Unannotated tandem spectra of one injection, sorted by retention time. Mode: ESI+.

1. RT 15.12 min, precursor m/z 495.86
89.15:564 130.22:70 133.22:484 173.54:42 173.55:48 177.29:152 195.32:41 239.39:45 283.46:999 363.65:67 479.87:57

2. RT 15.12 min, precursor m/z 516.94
71.16:57 81.15:61 89.15:70 95.18:61 109.21:60 127.24:210 155.30:57 173.54:209 173.55:75 327.58:712 328.58:160 355.64:999 356.64:321 363.53:95

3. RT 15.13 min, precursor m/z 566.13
173.54:140 281.57:267 282.56:939 282.58:317 283.56:938 299.60:208 300.61:286 309.63:314 310.62:792 310.64:368 311.62:999 312.63:131 327.66:254 328.67:337

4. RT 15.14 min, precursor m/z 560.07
89.15:53 120.50:36 141.53:37 146.85:54 155.22:43 173.54:192 206.09:36 211.34:46 255.48:157 269.51:67 283.54:39 474.75:47 497.98:39 560.07:999

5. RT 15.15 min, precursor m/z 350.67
71.16:60 72.34:45 85.19:73 89.15:532 107.18:54 130.22:84 133.22:125 151.25:999 157.28:53 173.54:150 173.55:103 183.36:44 350.54:82 350.58:108

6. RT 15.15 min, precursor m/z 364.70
81.24:44 89.15:764 91.36:45 93.12:47 105.43:44 117.71:48 133.22:170 151.25:999 152.44:45 173.54:72 173.54:339 195.31:62 197.39:103 364.57:98

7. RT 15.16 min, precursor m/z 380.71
89.15:547 107.18:58 130.22:65 133.22:343 151.25:97 173.54:140 173.55:78 177.29:115 195.32:999 196.32:59 363.67:58

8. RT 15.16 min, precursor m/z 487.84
89.15:37 91.08:25 98.13:23 106.54:23 173.54:31 173.54:151 203.33:32 214.01:25 217.86:22 307.88:25 310.63:26 346.81:24 487.81:36 487.84:999

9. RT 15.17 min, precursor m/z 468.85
89.15:999 90.15:206 130.22:164 133.22:751 134.22:179 173.54:619 177.29:218 239.39:133 283.46:798 284.46:911 285.46:99 327.53:112 452.81:128 453.79:163

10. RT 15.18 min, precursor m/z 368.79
73.16:96 87.88:108 90.92:90 100.89:94 109.14:95 173.54:999 173.55:149 214.07:112 233.64:92 239.63:102 266.05:108 272.30:97 324.65:391 325.65:138

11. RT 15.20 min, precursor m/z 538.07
281.57:309 282.56:999 283.56:215 299.60:333 300.61:76 538.07:242

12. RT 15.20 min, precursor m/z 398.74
87.93:7 104.03:6 113.04:6 122.97:7 149.17:17 169.03:7 173.54:23 173.55:21 191.08:7 193.10:7 357.50:13 398.63:17 398.74:999 398.77:15

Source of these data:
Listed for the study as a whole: Synechococcus, environmental samples
MS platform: Orbitrap ID-X
Preparation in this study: Solid-phase extraction (PPL) of marine DOM and algal extracts; LC-MS/MS on Orbitrap ID-X, positive mode, data-dependent MS2.
Sample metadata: method: Orbitrap ID-X, positive mode, MS2; extract: PPL solid-phase extraction
Title: DOM Interlab-LCMS 2021 - lab13
